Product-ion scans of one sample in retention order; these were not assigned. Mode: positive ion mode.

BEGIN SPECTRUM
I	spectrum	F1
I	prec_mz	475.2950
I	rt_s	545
m/z,rel. int. [%]
98.9866,8
114.0685,9
172.1371,6
175.0100,15
176.1359,8
185.1506,14
198.9875,7
233.0222,8
233.0513,9
251.0474,100
252.0500,10
255.2676,6
307.1099,88
308.0943,6
309.1206,11
343.1667,7
363.1758,93
364.1736,13
365.1745,7
366.1765,11
419.2316,77
420.2394,23
432.0233,5
435.3730,8
453.3561,5
472.3148,4
473.3039,11
475.2910,99
END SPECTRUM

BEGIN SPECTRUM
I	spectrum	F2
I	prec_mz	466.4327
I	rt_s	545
m/z,rel. int. [%]
108.0879,7
156.0988,15
175.0945,8
197.1276,8
221.0428,5
225.2130,2
226.2162,100
227.0352,5
227.2245,12
229.1932,8
230.8683,2
237.2246,6
238.2244,7
244.2243,20
245.2257,4
383.2643,6
409.3778,4
425.3123,7
427.3594,7
449.4250,5
463.2950,5
464.3688,7
466.4270,10
END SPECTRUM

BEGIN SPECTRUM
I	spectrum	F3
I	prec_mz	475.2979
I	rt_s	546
m/z,rel. int. [%]
98.9887,22
117.0874,10
159.0759,7
171.0035,10
178.1648,14
249.0873,2
251.0451,96
252.8719,3
268.2568,6
307.1084,100
308.0981,7
311.2961,9
363.1694,84
364.1778,15
406.2050,10
419.2363,95
420.2372,22
421.2277,8
472.3111,5
473.3108,22
473.3700,7
END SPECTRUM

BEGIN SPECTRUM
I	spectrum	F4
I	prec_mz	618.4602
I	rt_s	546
m/z,rel. int. [%]
99.0787,4
101.0948,11
115.0753,11
115.1105,69
116.1173,2
117.0899,85
118.0918,4
135.0985,4
159.1401,2
173.1182,4
173.1536,100
174.1557,12
175.1326,71
176.1362,8
231.1588,5
231.1948,16
232.2043,5
233.1749,43
234.1777,9
289.1985,3
289.2262,3
291.2174,19
309.2365,3
349.2577,9
407.2969,7
425.3083,3
465.3470,5
523.3823,3
END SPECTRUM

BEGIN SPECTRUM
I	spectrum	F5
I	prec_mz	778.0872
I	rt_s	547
m/z,rel. int. [%]
87.0375,7
89.0562,9
113.0953,7
117.0926,6
191.1687,8
203.1263,6
233.1721,15
237.9475,8
246.9991,7
257.9642,7
277.9227,7
307.1119,7
409.9503,7
431.0987,8
439.2010,8
445.1323,9
449.9547,7
449.9888,9
541.9661,8
551.3175,7
607.3766,8
664.4525,7
693.9928,100
695.0060,27
736.0385,40
737.0727,8
775.5856,8
778.0778,50
END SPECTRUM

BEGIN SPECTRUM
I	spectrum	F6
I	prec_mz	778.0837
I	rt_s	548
m/z,rel. int. [%]
114.0899,9
118.1208,8
175.1350,13
213.1158,7
235.9752,7
253.2184,7
258.9638,9
282.9098,7
299.9249,14
318.9318,8
327.0799,10
327.9859,12
430.9424,10
437.1921,9
439.2085,9
439.9932,8
495.2590,8
496.2620,8
561.9675,25
562.9784,9
563.9869,9
581.9713,8
693.9915,100
694.9883,8
695.0160,7
736.0341,40
737.0410,19
778.0838,33
END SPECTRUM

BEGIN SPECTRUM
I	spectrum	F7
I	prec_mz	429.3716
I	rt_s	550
m/z,rel. int. [%]
94.0726,38
95.0832,7
126.1305,24
165.0892,100
173.1219,44
176.1063,24
177.0890,20
193.1220,40
219.1450,32
222.1920,18
232.2030,20
234.9398,6
235.1677,38
263.7132,9
295.2504,28
297.2545,14
315.2632,28
393.1343,31
409.2193,33
409.4030,20
411.3582,20
414.3458,19
427.2734,14
427.3901,50
END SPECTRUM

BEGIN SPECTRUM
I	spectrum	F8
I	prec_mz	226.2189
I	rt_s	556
m/z,rel. int. [%]
165.1284,10
167.1095,13
226.2149,100
END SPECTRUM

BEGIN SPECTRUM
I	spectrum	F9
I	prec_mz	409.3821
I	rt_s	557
m/z,rel. int. [%]
95.0878,39
109.1024,31
135.1083,18
159.1214,29
172.0885,20
177.1699,36
201.1582,15
203.1780,17
205.2092,17
217.2007,15
229.1780,15
241.1961,17
245.2202,11
257.2221,21
258.2294,10
271.2295,13
285.2548,12
299.2606,14
300.2773,19
327.3163,18
333.1258,17
341.3178,20
351.3041,13
364.3748,17
365.3445,15
391.1969,18
391.2439,16
409.3781,100
END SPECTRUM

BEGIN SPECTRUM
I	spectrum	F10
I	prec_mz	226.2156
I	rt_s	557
m/z,rel. int. [%]
194.0163,72
209.0266,61
209.1937,100
END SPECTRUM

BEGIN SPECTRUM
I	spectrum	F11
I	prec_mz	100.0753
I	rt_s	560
m/z,rel. int. [%]
100.0763,100
END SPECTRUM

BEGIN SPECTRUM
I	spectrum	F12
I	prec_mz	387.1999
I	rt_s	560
m/z,rel. int. [%]
113.0716,22
193.1216,21
261.0676,11
301.0229,10
339.3423,10
341.2025,12
342.1978,12
358.0963,5
385.2568,10
385.3027,16
387.2009,100
END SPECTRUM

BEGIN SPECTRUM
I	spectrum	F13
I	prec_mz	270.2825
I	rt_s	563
m/z,rel. int. [%]
109.1055,11
153.0965,8
207.1400,6
210.1153,5
216.1753,6
218.1970,5
228.2383,6
233.1500,8
235.1586,9
243.1144,6
253.1533,14
270.2790,100
END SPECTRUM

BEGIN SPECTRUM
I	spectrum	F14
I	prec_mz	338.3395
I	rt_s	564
m/z,rel. int. [%]
114.0892,21
129.0939,27
223.1391,27
237.1465,5
243.1648,22
247.2488,11
276.2045,22
282.2800,15
282.8318,18
293.2474,17
298.2959,19
301.2152,16
338.3444,100
END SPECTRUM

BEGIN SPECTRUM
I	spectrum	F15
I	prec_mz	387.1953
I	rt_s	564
m/z,rel. int. [%]
95.0801,11
174.9915,14
201.1672,14
203.1309,19
248.0903,14
280.2547,7
325.1880,10
341.1924,21
368.2856,7
385.2553,23
387.1946,100
END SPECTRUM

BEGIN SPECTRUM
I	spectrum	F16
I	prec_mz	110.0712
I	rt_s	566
m/z,rel. int. [%]
100.9472,16
108.5158,26
110.0715,100
END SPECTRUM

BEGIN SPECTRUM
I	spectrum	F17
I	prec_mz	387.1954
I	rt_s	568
m/z,rel. int. [%]
180.8988,21
231.1825,84
281.0529,41
297.0814,26
327.0718,58
339.3419,28
341.1906,100
385.2493,46
385.2873,90
385.4561,77
END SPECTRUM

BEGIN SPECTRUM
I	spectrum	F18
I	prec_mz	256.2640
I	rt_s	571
m/z,rel. int. [%]
99.0775,3
151.0939,14
180.0870,4
181.0828,15
197.1257,17
221.1528,8
238.2219,7
239.1602,9
241.1695,15
256.2660,100
END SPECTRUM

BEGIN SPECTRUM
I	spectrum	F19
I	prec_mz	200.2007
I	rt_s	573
m/z,rel. int. [%]
199.1707,10
200.1994,100
END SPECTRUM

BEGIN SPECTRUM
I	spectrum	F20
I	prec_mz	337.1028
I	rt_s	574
m/z,rel. int. [%]
100.0729,82
219.1829,53
245.0618,92
254.1832,65
279.1065,57
283.0717,60
294.0362,52
321.3169,100
335.2303,99
END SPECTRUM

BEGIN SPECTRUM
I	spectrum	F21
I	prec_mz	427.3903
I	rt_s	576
m/z,rel. int. [%]
107.0883,12
123.0781,19
123.1218,19
157.0941,14
161.1257,16
177.1691,15
186.1444,23
187.1430,12
189.1647,23
191.1728,43
218.0000,16
229.1977,21
232.2029,13
233.2317,26
245.1899,15
248.1925,14
257.2328,23
259.2435,19
263.2718,13
297.2412,13
340.3024,23
346.3116,15
409.3859,100
410.3907,21
411.3740,14
425.2122,14
425.2853,36
427.3867,67
END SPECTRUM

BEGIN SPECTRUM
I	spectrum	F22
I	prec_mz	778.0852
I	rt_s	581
m/z,rel. int. [%]
173.1527,8
175.1280,5
187.1491,5
233.1810,5
241.2199,5
245.0048,11
245.9367,4
252.1798,5
277.9596,4
281.2479,4
282.2282,5
295.9403,5
312.3065,9
317.9352,7
409.9363,4
429.9456,4
449.9419,6
508.4321,4
515.9438,4
521.9614,6
541.9656,9
562.9579,6
693.9930,100
694.9861,23
716.6331,4
736.0374,35
737.0269,4
778.0856,33
END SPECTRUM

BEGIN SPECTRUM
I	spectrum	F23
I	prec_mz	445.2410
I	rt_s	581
m/z,rel. int. [%]
85.1007,13
99.1135,13
111.0756,3
113.1299,16
137.0932,13
149.0260,11
161.0844,10
216.1249,11
358.1810,16
367.2441,14
443.3355,32
445.2400,100
END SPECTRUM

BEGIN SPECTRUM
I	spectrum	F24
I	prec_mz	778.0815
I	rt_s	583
m/z,rel. int. [%]
115.0742,10
116.1134,10
154.0050,9
203.1222,8
241.0678,8
244.9249,18
249.1432,8
267.2305,10
275.9276,10
281.2436,15
297.9343,13
310.2896,11
315.9340,9
319.9395,10
325.3008,11
337.9398,9
357.9481,11
391.9341,7
429.9516,14
449.9654,23
541.9717,10
559.3666,10
693.9899,100
695.0042,14
730.0568,10
736.0308,48
737.0456,10
778.0767,33
END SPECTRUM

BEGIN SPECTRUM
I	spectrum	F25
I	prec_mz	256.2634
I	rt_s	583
m/z,rel. int. [%]
133.0872,97
154.1319,56
157.0851,74
199.0925,89
239.1497,100
239.1974,68
END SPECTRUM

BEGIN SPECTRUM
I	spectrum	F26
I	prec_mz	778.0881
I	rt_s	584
m/z,rel. int. [%]
117.0895,9
124.0844,7
175.1298,8
218.9777,5
229.9575,5
233.9942,7
241.2204,7
242.0613,8
243.1936,7
244.1782,6
267.2286,6
273.2027,5
287.9670,6
297.9357,7
317.9469,6
340.9209,6
368.9776,6
409.9381,12
437.3684,6
449.9439,6
449.9664,7
561.9600,23
693.9888,100
695.0048,20
698.5143,5
736.0357,46
737.0233,6
778.0847,34
END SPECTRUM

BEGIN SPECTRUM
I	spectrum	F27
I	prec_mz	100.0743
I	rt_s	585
m/z,rel. int. [%]
99.0528,14
100.0765,100
END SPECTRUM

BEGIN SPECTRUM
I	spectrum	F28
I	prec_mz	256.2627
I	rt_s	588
m/z,rel. int. [%]
119.0833,17
177.1647,20
194.1134,9
224.2855,5
237.1245,27
237.1968,29
239.1486,8
256.2605,100
END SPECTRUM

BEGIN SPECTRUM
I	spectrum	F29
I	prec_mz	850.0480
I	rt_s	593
m/z,rel. int. [%]
245.9347,3
248.9224,3
287.9987,3
299.9328,3
319.9294,4
348.0083,3
359.9560,3
373.9760,2
391.9422,3
411.9386,3
431.9546,5
451.9535,4
471.9635,3
523.9580,3
543.9661,5
563.9715,7
564.9610,3
583.9969,3
631.4435,3
655.9714,7
675.9892,14
676.9661,3
695.9907,3
808.0073,100
809.0071,20
810.0107,3
847.6232,3
850.0535,43
END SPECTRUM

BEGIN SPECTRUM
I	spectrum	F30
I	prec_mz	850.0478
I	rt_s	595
m/z,rel. int. [%]
118.0935,3
166.9223,3
171.0959,2
204.1275,3
227.9246,3
246.9226,2
257.9430,3
290.9231,2
300.9307,2
481.0260,3
541.9723,2
543.9596,4
544.9602,2
563.9684,5
564.9752,5
583.9749,4
655.9681,4
675.9873,8
676.9761,5
679.3769,3
695.0040,3
696.0051,4
767.9818,3
807.8498,3
808.0022,100
809.0073,24
810.0051,5
850.0536,46
END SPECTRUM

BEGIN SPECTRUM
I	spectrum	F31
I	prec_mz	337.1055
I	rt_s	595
m/z,rel. int. [%]
123.0422,6
189.1550,7
241.2410,7
259.1177,11
278.1119,6
335.2068,5
335.2290,9
335.3043,8
337.1048,100
END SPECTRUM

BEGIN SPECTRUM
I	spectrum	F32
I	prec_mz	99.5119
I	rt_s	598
m/z,rel. int. [%]
88.0034,100
END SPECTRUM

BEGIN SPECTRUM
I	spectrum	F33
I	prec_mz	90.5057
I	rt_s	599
m/z,rel. int. [%]
84.9379,19
87.0033,62
88.0035,100
88.9967,21
END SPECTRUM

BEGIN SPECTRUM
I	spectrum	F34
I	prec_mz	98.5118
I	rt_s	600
m/z,rel. int. [%]
82.0616,11
85.9445,13
86.0064,6
87.0031,100
88.9307,4
88.9512,13
90.9474,38
96.0097,31
97.0085,57
END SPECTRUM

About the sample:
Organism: Homo sapiens
Acquired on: maXis
Preparation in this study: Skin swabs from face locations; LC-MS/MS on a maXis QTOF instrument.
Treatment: Colgate facial cleanser
Material: facial skin swab
Time: day 14, 24 hours after use
Title: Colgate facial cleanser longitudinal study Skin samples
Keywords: Facial cleanser, skin, temporal
